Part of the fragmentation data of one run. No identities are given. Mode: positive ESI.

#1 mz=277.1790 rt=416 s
```
277.1771  100
275.2687  9
151.9877  8
165.9566  7
224.1027  7
235.0954  6
138.0442  6
185.0198  6
251.1260  5
201.0490  5
225.0394  5
191.9904  5
160.0221  4
121.0325  4
214.9576  4
217.0695  4
209.0295  4
189.0212  4
159.1116  4
261.1487  4
235.0275  3
149.0239  3
```

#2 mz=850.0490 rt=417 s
```
807.9965  100
809.0175  20
850.0573  15
675.9907  9
246.9224  7
441.9820  5
783.1075  5
227.8554  5
175.9906  5
227.9402  5
248.9173  5
445.9230  5
694.8701  5
763.4691  4
324.0088  4
359.9528  4
471.9776  4
306.8772  4
676.9830  4
297.9282  4
192.9503  4
367.9876  4
```

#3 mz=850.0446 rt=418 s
```
808.0025  100
809.0002  19
675.9715  12
850.0572  11
563.9559  8
317.9370  6
245.9421  6
157.1040  5
240.1386  5
655.9725  5
442.9715  5
228.8729  5
543.9553  5
743.4270  5
805.7567  5
301.1082  4
676.9899  4
746.0406  4
799.3788  4
321.9320  4
665.4744  4
360.9020  4
```

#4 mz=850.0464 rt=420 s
```
807.9999  100
850.0395  14
809.0053  14
245.9345  8
695.9875  7
417.2049  5
474.9595  5
182.9356  5
317.9379  4
721.7587  4
610.0467  4
679.9836  4
185.9483  4
361.6581  4
685.0307  4
195.0977  4
337.1179  4
359.9524  4
364.9772  4
389.1328  4
727.9153  4
171.9998  4
```

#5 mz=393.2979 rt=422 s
```
393.2982  100
149.0197  22
333.0349  16
162.9523  16
321.1720  15
323.9461  15
285.0945  13
316.9622  13
367.2483  13
291.1284  13
285.8664  12
320.9854  12
337.2554  12
337.9709  12
319.1927  11
86.0988  11
248.9579  11
165.0085  10
193.0173  10
338.2088  10
347.9979  10
248.9338  10
```

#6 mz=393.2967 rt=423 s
```
371.2598  100
380.7795  74
238.9701  68
365.9988  66
112.9240  64
389.2352  63
153.0596  61
292.9492  61
227.1037  60
367.8401  60
362.2558  58
376.1530  58
222.9803  56
224.9878  56
265.0992  56
269.0124  56
312.0147  56
347.1428  53
266.9589  52
121.0996  50
362.7728  50
373.1383  48
```

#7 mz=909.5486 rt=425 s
```
909.5524  100
283.0244  69
184.0707  31
342.3101  24
628.5369  24
239.1453  16
265.0090  14
284.0205  14
275.0451  14
81.0735  13
779.4236  13
574.1714  13
229.0644  13
283.1138  13
342.9341  13
279.0097  12
584.6420  12
274.0918  12
814.4300  12
399.9854  11
502.9721  11
301.0577  11
```

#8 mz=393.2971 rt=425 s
```
371.2656  100
154.0599  49
263.0078  43
202.9571  41
176.9135  40
334.1158  40
175.9180  39
296.0215  39
178.9187  38
228.0456  38
149.0521  37
284.2720  37
99.0432  32
368.9263  32
149.0209  31
335.0475  31
340.0175  30
146.8594  28
164.8804  28
228.8671  28
189.8809  27
200.9412  27
```

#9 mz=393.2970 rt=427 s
```
393.3006  100
380.2711  37
202.9548  22
232.8934  16
219.9713  16
239.1434  16
313.0442  16
177.1361  15
317.1805  15
317.0226  14
357.1693  14
204.9227  13
224.9633  13
243.0258  13
384.8095  13
226.9830  13
350.9486  13
162.9564  12
236.9696  12
264.2703  12
288.1033  12
331.3684  12
```

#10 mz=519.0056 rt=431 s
```
498.4937  100
507.5040  38
298.0609  27
149.1338  22
480.2830  22
200.9389  20
475.2166  20
177.1101  18
517.1894  18
505.0444  18
123.0846  17
309.1284  17
411.2790  17
85.0335  16
451.5025  16
184.0734  16
289.0698  16
87.0961  16
430.9791  15
262.9105  15
375.0534  15
101.0626  14
```

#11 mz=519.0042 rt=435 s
```
184.0734  100
507.4950  39
462.2697  26
161.1347  20
480.2870  19
498.4919  19
402.4139  14
404.4836  14
269.0148  13
463.2616  13
472.4748  13
464.2629  12
463.2196  11
494.0551  11
276.9179  11
312.8972  11
498.3102  11
376.8932  10
451.4898  10
135.1133  10
231.2278  10
338.0124  10
```

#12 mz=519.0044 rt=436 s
```
184.0732  100
498.4879  46
126.0237  32
340.0833  26
462.2587  26
218.9714  25
234.0855  23
499.0043  23
241.1118  21
495.8373  21
508.4902  21
160.0837  19
341.2281  19
182.9667  18
480.1473  18
325.2496  18
443.1910  17
496.9613  16
413.3004  16
480.2902  15
99.0812  15
464.2819  15
```

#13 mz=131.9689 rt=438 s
```
86.0987  100
121.9664  37
90.9031  19
111.0178  12
85.9499  9
123.9667  6
113.9635  5
```

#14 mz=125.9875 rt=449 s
```
84.9613  100
115.9491  17
114.9699  16
86.9428  13
90.9475  13
85.9411  13
81.0717  12
102.9673  12
```

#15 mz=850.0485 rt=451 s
```
807.9983  100
675.9839  17
809.0021  12
850.0469  12
227.9262  8
357.9527  7
676.9882  7
385.2741  5
695.0543  5
297.9317  5
344.9369  5
281.2736  5
317.9275  5
175.9924  5
210.9671  5
457.2968  5
382.0103  5
165.9409  4
335.9472  4
825.2204  4
612.4497  4
227.8940  4
```

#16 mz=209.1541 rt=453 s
```
209.1501  100
125.9858  49
143.9978  39
84.9605  31
191.9718  21
187.0923  20
207.1101  17
173.1157  15
97.9953  14
102.9586  13
153.0222  13
162.0088  13
148.9403  13
203.0566  13
122.9846  12
128.9531  11
204.9961  11
131.0042  10
168.0799  8
168.9494  8
136.9296  7
150.1337  7
```

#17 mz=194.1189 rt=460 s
```
194.1208  100
107.9614  13
109.0633  13
151.1544  11
167.0750  11
157.0106  10
154.9710  10
109.9590  9
121.1013  9
83.9285  9
138.0627  9
149.0164  9
143.9752  9
151.8550  9
125.0948  7
137.9706  7
128.9855  7
100.9916  7
121.0008  6
135.0479  6
161.0035  6
121.9578  6
```

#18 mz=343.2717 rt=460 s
```
325.2608  100
326.2621  41
79.0552  27
264.2688  21
131.0917  18
123.0846  16
212.9780  16
125.0246  15
227.1585  15
252.9845  15
256.9665  15
322.3947  14
125.0782  14
325.3155  14
299.1400  13
109.0342  13
232.9688  13
341.2617  13
121.0632  12
135.0486  12
323.2528  12
327.2036  12
```

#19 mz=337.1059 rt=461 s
```
337.1031  100
238.9506  19
97.0678  17
225.0035  15
334.9300  15
279.7928  14
157.0153  14
113.0596  13
121.1010  12
165.0203  12
140.9186  11
181.0865  11
237.0438  11
239.1620  11
288.0671  11
105.0682  11
137.0581  11
295.0939  11
178.8327  10
284.9596  10
99.9902  9
291.1528  8
```

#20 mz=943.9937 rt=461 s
```
943.9951  100
628.5443  25
594.6168  23
80.9493  16
354.1326  15
342.3214  14
537.0078  13
336.9688  13
185.0484  12
611.8864  12
633.0010  12
184.0779  12
341.3089  12
565.0726  12
449.7518  12
548.3770  12
561.1904  12
309.0591  11
463.2383  11
215.0217  11
434.4806  11
571.0137  11
```

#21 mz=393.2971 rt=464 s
```
393.2951  100
371.2624  26
345.1084  23
149.0216  19
363.2798  16
371.7629  15
169.0194  14
362.1446  14
213.1309  13
350.9858  13
147.0143  13
282.9883  13
264.9748  12
240.0296  12
289.0283  12
362.2699  12
112.9921  11
134.9213  11
301.0650  11
122.9914  11
121.0315  11
209.0643  11
```

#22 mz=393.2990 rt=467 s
```
393.3004  100
371.2712  38
371.7724  38
380.2701  24
372.2758  17
263.9470  16
288.0880  16
276.1469  16
285.1386  15
381.2730  15
122.0735  15
154.0184  15
294.9955  15
333.8842  15
198.9689  14
211.1005  13
339.9986  13
328.9763  13
330.8223  13
371.2167  13
152.0016  13
353.9981  12
```

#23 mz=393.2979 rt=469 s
```
393.3013  100
371.2708  33
380.2691  31
162.9492  27
264.2661  18
380.7608  13
362.3231  13
177.0205  12
337.2155  11
224.9787  10
353.2801  10
381.2600  10
167.0409  10
292.9712  10
355.1513  10
270.1230  10
331.2226  10
148.0721  10
302.0883  9
326.8137  9
121.0307  9
255.0999  9
```

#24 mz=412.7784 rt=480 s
```
371.2654  100
337.2068  60
380.2750  41
362.2589  25
180.9619  25
412.7792  25
166.0639  18
253.1458  17
189.0418  16
258.0168  15
338.2190  15
341.2428  15
180.0499  14
239.1220  14
394.2447  14
91.0558  14
371.7635  13
310.8790  13
262.1546  13
362.7601  13
184.0721  12
243.8919  12
```

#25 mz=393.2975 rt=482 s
```
393.2984  100
371.2582  28
198.9677  16
225.0772  16
176.9224  16
380.2659  15
318.9419  15
130.0266  14
371.4492  14
265.0644  14
373.2267  14
371.7683  14
163.9463  13
320.9801  13
391.1380  13
157.0682  12
189.0102  12
270.9251  12
349.2315  12
178.9165  11
380.7665  11
281.0464  11
```

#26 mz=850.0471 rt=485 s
```
808.0016  100
809.0032  26
184.0789  23
850.0481  17
319.9285  9
807.9263  8
693.9852  7
215.9707  7
232.9204  7
471.7426  6
492.8279  6
99.9290  6
243.0962  6
580.3634  5
343.1930  5
809.9958  5
248.9144  5
129.0679  5
181.9890  5
165.9495  5
715.3423  5
297.1681  5
```

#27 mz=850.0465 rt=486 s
```
808.0009  100
184.0720  24
227.9327  15
850.0399  15
809.0071  14
675.9958  12
340.9243  11
299.9283  10
173.9951  9
436.9345  7
137.1337  7
745.6238  7
239.1504  6
826.1880  6
542.5267  6
677.9735  6
288.9030  6
204.9507  6
348.9579  6
136.0368  5
342.8357  5
631.9930  5
```

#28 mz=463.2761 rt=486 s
```
243.1355  100
316.9934  18
228.9777  14
180.9604  13
280.9673  11
434.3110  11
335.0055  10
136.9304  10
252.1517  9
185.1306  9
263.0290  9
163.1467  9
344.0948  9
420.9624  9
99.9941  8
243.0726  8
293.1310  8
387.2507  8
330.9506  8
244.9481  8
83.0827  8
181.0142  8
```

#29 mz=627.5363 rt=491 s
```
627.5336  100
624.0380  53
341.3107  33
156.9874  28
211.1131  24
625.0360  23
197.2315  21
101.0596  20
347.2174  20
554.4041  19
622.3390  19
546.3266  18
195.1001  18
410.0894  18
427.2447  17
435.7435  17
246.9175  16
378.6726  16
409.2463  16
222.9270  16
596.9749  16
204.9693  16
```

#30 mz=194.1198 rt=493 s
```
194.1201  100
135.0432  45
151.9452  24
84.0422  21
83.0186  21
153.9451  19
160.0729  17
138.0674  16
133.0819  14
176.0728  13
119.0873  10
110.9734  10
106.0717  8
107.9215  5
```

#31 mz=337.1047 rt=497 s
```
230.9562  100
165.0875  96
335.1234  91
253.0792  76
279.1997  73
293.1784  73
335.2104  69
113.1295  67
139.0806  64
157.0135  62
154.0661  60
109.0318  58
242.0447  58
179.0657  56
181.0431  56
184.1181  55
81.0725  53
309.1060  53
121.1023  49
137.0579  47
184.9417  47
209.0442  47
```

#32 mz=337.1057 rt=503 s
```
337.1058  100
249.1777  15
316.6591  15
80.9536  14
237.1019  13
131.0038  13
167.0674  13
255.0407  13
208.0173  12
301.0865  12
299.0067  11
97.1017  11
139.0070  11
335.2249  10
319.1840  10
331.2203  9
166.9780  9
311.9095  9
128.1168  8
253.9817  8
192.0158  8
258.8612  8
```

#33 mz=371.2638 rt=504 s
```
371.2685  100
129.0580  43
111.0450  32
264.2686  28
189.0246  25
157.0528  24
340.8205  24
362.9098  22
362.2655  21
363.2730  21
184.0490  21
252.0693  21
241.9682  20
369.1209  20
159.0403  20
220.0734  19
305.2086  19
146.9173  18
362.7632  18
187.0951  18
260.1903  18
129.0233  17
```

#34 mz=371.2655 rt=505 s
```
371.2611  100
162.9494  21
264.2681  18
166.0651  17
80.0226  15
308.0352  14
302.8686  14
330.8594  14
171.0007  13
101.0598  12
362.7543  12
351.1542  12
159.0629  11
197.0757  11
200.9767  11
233.1264  11
292.9379  10
111.0462  10
193.1268  10
133.0723  9
147.0686  9
237.0575  9
```

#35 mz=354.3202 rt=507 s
```
184.0748  100
264.2676  40
331.3035  14
313.2939  10
124.9985  10
185.0804  8
197.0801  8
211.0415  8
223.1031  8
176.0117  7
123.0790  7
251.0376  7
275.0250  7
95.0795  6
137.0918  6
284.0861  6
93.0386  5
264.2264  5
295.2254  5
317.0857  5
333.0424  5
207.0367  5
```

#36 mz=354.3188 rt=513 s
```
264.2693  100
184.0712  69
265.2759  41
86.0980  30
239.2324  26
206.8931  25
185.0722  24
147.0845  21
149.0109  20
81.0701  20
199.0549  19
266.2792  18
313.0720  17
127.1520  17
225.1777  16
334.3020  16
107.0536  14
318.6703  14
167.0761  14
183.0659  14
277.1516  14
331.2892  14
```

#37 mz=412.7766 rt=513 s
```
337.2055  100
380.2701  80
371.2642  47
162.9458  42
338.2057  35
184.0724  34
265.2805  31
373.2584  26
261.1541  24
104.1065  23
356.2621  21
362.2605  20
237.0442  18
227.0563  18
412.7749  18
180.9566  17
262.1482  17
371.8456  17
371.7573  16
297.9318  15
107.0840  14
239.0507  14
```

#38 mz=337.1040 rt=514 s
```
188.9904  100
154.9426  89
209.0892  87
177.0448  77
154.1354  75
221.1203  75
114.0985  74
269.0475  72
302.8797  72
139.1187  70
263.0090  70
295.1299  68
184.0775  66
179.0011  64
123.1159  62
223.0289  60
304.1379  60
95.0889  58
246.9000  57
321.3217  57
227.0545  53
237.1461  53
```

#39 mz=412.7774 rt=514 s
```
337.2021  100
345.2167  56
319.1904  44
380.7704  41
371.2676  40
264.2675  39
380.2724  39
162.9457  36
180.9569  36
362.2631  35
363.2239  32
372.2673  29
179.0303  27
136.9319  18
371.7759  18
389.7738  17
118.9223  16
372.7713  15
184.0725  15
153.0365  15
212.9436  15
261.1567  14
```

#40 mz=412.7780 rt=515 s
```
371.7641  100
371.2623  59
337.2043  57
380.2752  42
162.9493  37
163.0192  23
338.2042  21
86.0969  19
180.9577  19
342.1865  15
125.0005  15
194.0948  15
265.2730  15
272.1448  15
253.1492  15
286.0083  15
145.0497  14
263.0345  13
110.9757  13
355.2106  13
371.3340  13
269.8880  13
```

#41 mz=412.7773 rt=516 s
```
371.2618  100
372.2632  69
371.7690  68
180.9584  67
337.2097  67
355.2130  60
362.2571  49
380.2696  41
319.1885  29
338.2043  27
320.1941  25
344.2088  24
198.9682  22
390.2830  22
123.0456  21
320.2415  21
381.2650  21
259.0481  20
345.2031  19
392.7477  19
351.1799  18
362.7546  18
```

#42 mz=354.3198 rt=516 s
```
184.0739  100
331.3059  32
264.2647  20
125.0015  20
313.2936  10
354.3154  10
231.2166  7
285.1397  7
121.0543  6
261.2622  5
266.7554  5
277.2198  5
193.9223  5
148.0838  5
81.0566  5
123.0794  5
215.0599  5
95.0149  5
166.0757  5
180.0416  4
131.0854  4
193.0875  4
```

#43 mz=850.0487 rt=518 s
```
808.0023  100
184.0739  38
850.0477  21
808.9917  17
175.9896  10
299.9235  8
675.9736  6
185.0794  6
550.3817  6
847.4977  5
124.9988  5
371.1641  5
564.9721  5
668.3922  5
512.1212  5
244.3064  4
522.3577  4
846.5895  4
672.8364  4
304.9187  4
497.2045  4
847.6138  4
```

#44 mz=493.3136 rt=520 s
```
493.3134  100
266.2773  7
337.2059  7
371.2611  7
355.2147  5
265.1496  5
123.1190  5
264.2683  5
184.0728  5
303.0105  4
325.1403  4
401.1610  4
489.3742  4
230.0697  4
210.0771  4
221.1184  4
338.1803  4
479.0531  4
490.3797  4
198.8778  4
433.7195  4
490.2068  4
```

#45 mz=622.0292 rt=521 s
```
622.0287  100
540.0048  11
184.0737  6
247.9377  4
274.9323  4
229.9265  4
558.0181  3
245.9354  3
291.9402  3
455.9856  3
477.9851  3
541.0054  3
290.9292  2
475.9932  2
415.9696  2
269.9345  2
287.9475  2
331.9529  2
393.9630  2
248.9210  2
329.9560  2
204.9730  2
```

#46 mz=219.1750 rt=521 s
```
219.1760  100
126.0044  11
179.1096  10
200.2009  9
84.0454  8
159.0110  8
133.0511  7
158.0722  7
161.1325  7
177.9570  7
97.9907  7
109.0999  7
106.0286  6
119.0855  6
141.0620  6
130.9855  6
135.1187  6
136.9199  6
148.0053  6
147.0791  5
135.9254  5
163.1112  5
```

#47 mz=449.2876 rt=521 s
```
449.2874  100
149.0095  22
264.2765  15
447.2744  12
235.2651  11
335.1773  11
91.0570  11
353.7171  11
356.0707  10
224.9168  10
184.0849  10
206.8781  10
239.0999  9
311.0361  9
369.1896  9
183.0041  9
331.6683  9
379.9289  9
146.0620  9
387.6751  9
120.9686  8
166.0753  8
```

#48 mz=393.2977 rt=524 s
```
371.2635  100
393.3035  85
381.2755  39
162.9496  31
371.7598  28
264.2726  22
380.2816  21
240.9557  20
232.9079  18
389.2845  17
139.0412  17
163.0895  17
83.0847  16
380.7795  16
391.2355  16
155.0107  16
195.0676  16
373.2600  15
287.9916  15
391.2877  15
377.8368  15
86.0949  14
```

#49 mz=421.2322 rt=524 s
```
421.2334  100
221.0620  18
335.1685  17
361.1954  17
321.1461  15
369.1907  14
337.2027  14
184.0807  13
403.2465  13
298.0830  11
339.2229  11
150.0305  10
375.2535  10
362.2685  10
251.1213  9
318.6584  9
414.7012  9
377.9364  9
362.9613  8
385.9213  8
271.1242  8
307.1895  8
```

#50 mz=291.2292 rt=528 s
```
291.2296  100
116.9961  13
93.0686  10
111.0845  9
111.9604  9
207.0320  9
217.8603  9
219.8979  9
215.0212  8
120.9779  8
197.0341  7
201.0881  7
218.8607  6
88.9982  6
137.0929  6
176.9609  6
190.9524  6
138.1020  6
220.8846  6
167.0392  5
284.9389  4
217.9949  4
```

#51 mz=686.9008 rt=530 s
```
264.2693  100
184.0743  86
290.0882  41
138.0560  38
204.0825  37
197.0504  28
123.0463  24
272.0780  24
178.9443  23
252.2697  22
76.0383  20
478.3461  20
588.7110  20
639.2824  20
123.0792  20
526.2035  19
667.3739  19
498.1823  17
501.3315  17
165.1258  17
172.0647  17
479.9864  17
```

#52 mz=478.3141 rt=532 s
```
184.0744  100
478.3130  43
371.2578  13
124.9967  11
166.0630  10
255.1255  8
349.1831  8
416.7132  8
228.8874  7
412.7798  7
185.0811  7
426.1812  7
449.2736  7
159.0760  7
223.9198  7
239.2374  7
274.1725  7
111.1179  6
163.0882  6
238.9866  6
321.0928  6
377.1520  6
```

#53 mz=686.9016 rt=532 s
```
184.0763  100
204.0846  33
264.2688  33
186.0766  20
170.9944  15
366.1398  14
166.0641  14
83.0855  14
290.0823  14
84.0489  13
120.0787  12
684.8823  12
205.0867  12
254.0355  12
489.8035  11
637.7407  11
79.0588  11
261.0014  11
418.0175  11
204.0630  11
287.1220  10
152.0329  10
```

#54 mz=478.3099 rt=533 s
```
184.0748  100
478.3122  17
125.0007  9
185.0746  9
86.0962  9
191.0034  7
230.0254  7
380.2735  7
126.0244  7
364.6919  7
423.2213  6
298.1261  6
437.2793  6
436.3659  5
121.0997  5
176.8749  5
462.2038  5
217.1666  5
343.1974  5
179.9880  5
371.1981  5
421.1889  4
```

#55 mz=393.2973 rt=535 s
```
393.2955  100
371.2687  74
371.7682  58
162.9453  48
380.2694  43
372.7627  27
224.8704  19
240.0312  19
185.1360  17
239.1486  15
180.9581  14
253.1471  14
326.0693  14
299.0824  13
362.2601  13
334.1545  13
163.9522  12
190.9494  12
281.1552  12
301.1371  12
374.2015  12
380.2297  11
```

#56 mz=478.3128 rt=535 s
```
184.0731  100
478.3146  44
86.0963  23
185.0791  17
371.7635  12
213.0602  8
259.9998  7
296.1117  7
380.2672  7
456.1705  7
425.2429  7
97.0662  7
182.0290  7
233.9539  6
253.1464  6
413.7372  6
140.0689  6
422.2828  6
460.7303  6
462.2953  6
257.8557  6
261.0350  6
```

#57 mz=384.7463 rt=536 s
```
337.2030  100
319.2019  18
176.0217  17
163.0194  13
185.0459  13
372.3170  12
243.1185  12
226.9400  11
271.1504  11
242.9932  11
339.2334  10
249.2581  10
284.2752  10
285.1731  10
316.1761  10
359.3355  10
381.2856  10
191.1103  9
255.8792  9
382.1613  9
166.0606  9
273.1323  8
```

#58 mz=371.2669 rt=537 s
```
371.2701  100
162.9480  31
180.9565  19
198.9724  19
111.0461  18
129.0551  14
161.0812  11
265.2682  10
83.0484  10
184.0731  10
197.1256  9
362.2701  9
369.3543  9
190.9626  9
202.9611  9
280.9553  9
258.0422  8
369.1917  8
296.0026  8
166.0629  8
311.1765  8
186.0069  7
```

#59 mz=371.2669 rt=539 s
```
371.2703  100
184.0778  38
129.0585  31
258.0417  27
180.9542  25
369.1564  24
362.2655  19
265.0768  17
362.7728  17
162.9480  16
216.9732  16
242.1570  14
264.2675  14
81.0707  13
260.0453  13
355.1337  12
264.0450  12
314.9277  11
237.1071  11
274.9458  11
363.7725  11
198.9721  10
```

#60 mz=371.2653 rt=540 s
```
371.2675  100
147.0668  54
129.0564  41
136.9309  41
118.9271  27
258.0566  24
99.0799  21
264.2598  18
148.0362  18
333.0830  17
107.0902  15
139.0783  14
189.0429  14
198.9647  14
165.9666  13
157.0172  13
141.1283  12
259.1898  12
361.7892  12
108.9955  12
294.3614  12
84.0890  11
```

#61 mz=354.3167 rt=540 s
```
184.0733  100
264.2698  62
331.3074  22
125.0003  21
131.0911  10
349.3072  9
265.2746  8
266.2739  8
332.3047  7
279.0555  6
151.1553  6
308.1469  6
93.0378  6
265.0023  6
185.0781  5
274.0286  5
313.2908  5
139.0719  4
241.1072  4
109.0910  4
219.9322  4
333.3121  4
```

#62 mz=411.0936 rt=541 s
```
337.2044  100
380.2637  64
411.0913  53
371.7623  31
319.1942  27
380.7763  23
341.1841  22
345.2141  22
184.0803  22
371.2572  21
338.2072  20
355.2077  16
180.9562  15
166.0608  15
172.9530  12
163.0199  12
323.2294  11
295.0403  11
82.0281  9
362.2549  9
153.0573  9
365.2618  9
```

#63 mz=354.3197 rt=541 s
```
184.0736  100
264.2692  73
331.3032  16
265.2728  15
124.9990  15
343.2904  9
256.2673  7
85.1027  7
86.0980  6
133.0995  6
167.0309  4
129.0739  4
137.1345  4
167.1128  4
95.0871  4
118.0764  4
298.2890  4
181.1818  4
113.0809  4
188.2397  4
109.0971  3
239.2270  3
```

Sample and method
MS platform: maXis 4G
Sample: run type: blank
Title: Nobel twin study blood plasma
